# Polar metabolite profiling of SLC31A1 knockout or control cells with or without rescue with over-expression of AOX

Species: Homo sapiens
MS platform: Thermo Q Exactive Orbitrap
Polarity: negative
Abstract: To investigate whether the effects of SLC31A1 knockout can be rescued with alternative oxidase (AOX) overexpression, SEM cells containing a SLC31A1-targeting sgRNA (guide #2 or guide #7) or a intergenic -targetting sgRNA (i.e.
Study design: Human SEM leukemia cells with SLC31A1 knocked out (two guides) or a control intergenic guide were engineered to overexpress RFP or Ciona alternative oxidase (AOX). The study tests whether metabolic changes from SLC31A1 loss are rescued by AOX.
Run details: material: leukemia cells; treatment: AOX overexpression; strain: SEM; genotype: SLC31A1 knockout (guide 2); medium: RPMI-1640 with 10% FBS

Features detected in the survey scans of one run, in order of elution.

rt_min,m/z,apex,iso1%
1.57,485.992,2.4e5,-
1.57,422.764,2.4e5,-
1.57,122.991,2.3e5,-
1.57,105.751,2.1e5,-
1.57,94.753,2.0e5,-
1.57,316.011,1.3e5,-
1.57,854.600,1.2e5,-
1.57,289.024,1.2e5,-
1.57,279.233,1.2e5,-
1.57,150.015,1.0e5,-
1.57,94.113,9.2e4,-
1.57,288.016,8.6e4,-
1.57,154.963,7.4e4,-
1.59,227.202,3.6e5,-
1.59,388.062,1.2e5,-
1.59,422.772,1.2e5,-
1.59,277.991,9.5e4,-
1.59,353.975,7.5e4,-
1.60,336.328,1.1e6,-
1.60,408.981,9.9e5,15
1.60,335.010,6.8e5,21
1.60,180.013,6.4e5,-
1.60,391.025,5.0e5,18
1.60,212.003,3.9e5,-
1.60,241.218,2.5e5,-
1.60,179.017,2.1e5,-
1.60,290.991,2.0e5,-
1.60,892.577,1.7e5,-
1.60,426.988,1.6e5,-
1.60,894.592,1.6e5,51
1.60,768.558,1.5e5,-
1.60,738.511,1.5e5,-
1.60,896.607,1.5e5,-
1.60,334.002,1.5e5,-
1.60,106.996,1.2e5,-
1.60,318.999,1.2e5,-
1.60,239.129,1.2e5,-
1.60,182.028,1.1e5,-
1.60,94.226,7.9e4,-
1.60,373.992,6.9e4,-
1.60,91.177,6.8e4,-
1.62,818.561,6.7e5,53
1.62,842.563,3.8e5,59
1.62,798.254,3.4e5,58
1.62,723.521,2.4e5,-
1.62,274.003,2.3e5,-
1.62,205.160,1.6e5,-
1.62,154.997,1.2e5,-
1.62,269.212,8.4e4,-
1.62,699.501,8.2e4,-
1.62,230.995,6.9e4,-
1.64,309.171,8.0e5,20
1.64,551.959,8.0e4,-
1.64,530.287,7.6e4,-
1.64,376.252,7.5e4,-
1.64,556.306,7.2e4,-
1.65,846.595,1.3e6,42
1.65,868.578,4.6e5,48
1.65,844.578,3.1e5,42
1.65,337.331,2.1e5,-
1.65,828.581,1.3e5,50
1.65,239.060,1.3e5,-
1.65,804.582,1.2e5,-
1.65,241.073,7.7e4,-
1.65,801.582,7.6e4,-
1.67,792.545,9.6e5,45
1.67,870.594,6.2e5,45
1.67,528.273,4.5e5,28
1.67,258.008,2.4e5,-
1.67,806.561,1.2e5,-
1.67,832.576,1.1e5,-
1.67,116.929,1.0e5,-
1.67,554.291,9.7e4,-
1.67,185.082,7.8e4,-
1.67,717.531,7.8e4,-
1.67,213.150,7.5e4,-
1.70,778.567,1.3e5,-
1.70,506.290,1.1e5,-
1.70,269.140,9.9e4,-
1.70,834.590,7.8e4,-
1.70,96.009,7.2e4,-
1.70,114.020,7.2e4,-
1.70,807.600,7.0e4,-
1.70,826.566,6.9e4,-
1.72,794.556,2.4e5,-
1.72,872.607,1.9e5,-
1.72,761.551,1.1e5,-
1.75,763.567,6.6e5,51
1.75,860.616,1.6e5,64
1.75,480.310,1.0e5,-
1.75,277.145,8.6e4,-
1.75,129.031,8.1e4,-
1.77,176.028,1.1e5,-
1.77,776.564,1.1e5,-
1.80,806.597,1.4e5,-
1.80,393.770,1.1e5,56
1.80,94.114,9.3e4,-
1.80,556.327,9.0e4,-
1.81,584.359,2.0e5,41
1.81,379.073,1.2e5,-
1.82,422.765,1.5e5,-
1.82,416.948,1.1e5,-
1.82,423.235,1.0e5,-
1.82,154.985,9.3e4,-
1.82,248.582,9.2e4,-
1.82,71.014,8.7e4,-
1.82,379.194,7.5e4,-
1.84,251.483,1.2e5,-
1.84,96.970,9.5e4,-
1.84,505.971,8.0e4,-
1.86,426.990,2.2e5,-
1.86,248.080,1.8e5,-
1.86,422.921,1.5e5,-
1.86,379.087,8.8e4,-
1.86,423.091,8.7e4,-
1.87,135.030,3.3e5,-
1.87,506.979,1.7e5,-
1.87,352.982,1.6e5,-
1.87,332.975,1.6e5,-
1.87,378.811,1.4e5,-
1.87,856.614,1.3e5,-
1.87,863.571,1.2e5,-
1.87,639.901,1.1e5,-
1.87,154.996,9.7e4,-
1.87,888.574,9.5e4,-
1.87,156.996,8.8e4,-
1.87,182.028,7.2e4,-
1.87,169.087,7.1e4,-
1.89,456.973,4.3e5,23
1.89,393.022,2.7e5,27
1.89,332.980,6.9e4,-
1.89,378.987,4.7e5,-
1.89,80.965,4.7e5,-
1.89,379.033,3.9e5,-
1.89,350.985,3.0e5,-
1.89,742.543,2.8e5,-
1.89,228.023,2.7e5,-
1.89,751.555,2.7e5,-
1.89,349.978,2.4e5,-
1.89,423.227,1.7e5,-
1.89,94.115,1.4e5,-
1.89,226.009,1.3e5,-
1.89,233.155,1.2e5,-
1.89,277.991,1.1e5,-
1.89,156.001,9.6e4,-
1.89,106.995,8.1e4,-
1.89,116.035,7.9e4,-
1.89,150.015,7.6e4,-
1.89,392.029,6.8e4,-
1.92,482.756,7.8e4,-
1.92,838.568,7.3e4,-
1.92,99.020,7.1e4,-
1.92,195.139,6.9e4,-
1.94,458.971,1.6e5,-
1.94,378.929,6.9e4,-
1.94,185.155,1.6e5,-
1.94,210.041,1.6e5,-
1.94,591.945,1.1e5,-
1.94,236.484,1.1e5,-
1.94,873.612,1.0e5,-
1.94,806.561,8.4e4,-
1.94,145.051,8.3e4,-
1.97,810.534,8.1e4,-
1.97,109.041,7.3e4,-
1.99,745.562,1.5e5,-
1.99,185.082,9.4e4,-
1.99,334.972,8.3e4,-
1.99,262.064,8.1e4,-
1.99,85.004,8.0e4,-
1.99,213.150,7.8e4,-
1.99,769.564,6.9e4,-
2.01,376.974,7.6e4,-
2.02,213.186,9.2e4,-
2.02,344.979,7.9e4,-
2.02,804.582,7.8e4,-
2.04,192.049,1.3e6,9
2.04,848.609,6.9e5,49
2.04,171.139,6.4e5,15
2.04,289.102,3.4e5,21
2.04,212.012,2.4e5,-
2.04,498.289,1.4e5,23
2.04,183.139,7.5e4,-
2.04,214.009,7.3e4,-
2.04,356.960,7.0e4,-
2.06,333.092,8.9e5,23
2.06,279.045,5.1e5,15
2.07,209.009,3.2e5,-
2.07,354.963,1.9e5,-
2.07,716.528,1.3e5,-
2.07,154.005,8.8e4,-
2.09,323.035,1.8e5,-
2.09,482.254,1.5e5,-
2.09,378.024,1.3e5,-
2.09,321.002,7.9e4,-
2.09,177.092,9.5e4,-
2.09,214.018,8.7e4,-
2.09,366.064,8.1e4,-
2.12,197.996,1.9e5,-
2.12,226.182,1.5e5,-
2.12,185.119,1.1e5,-
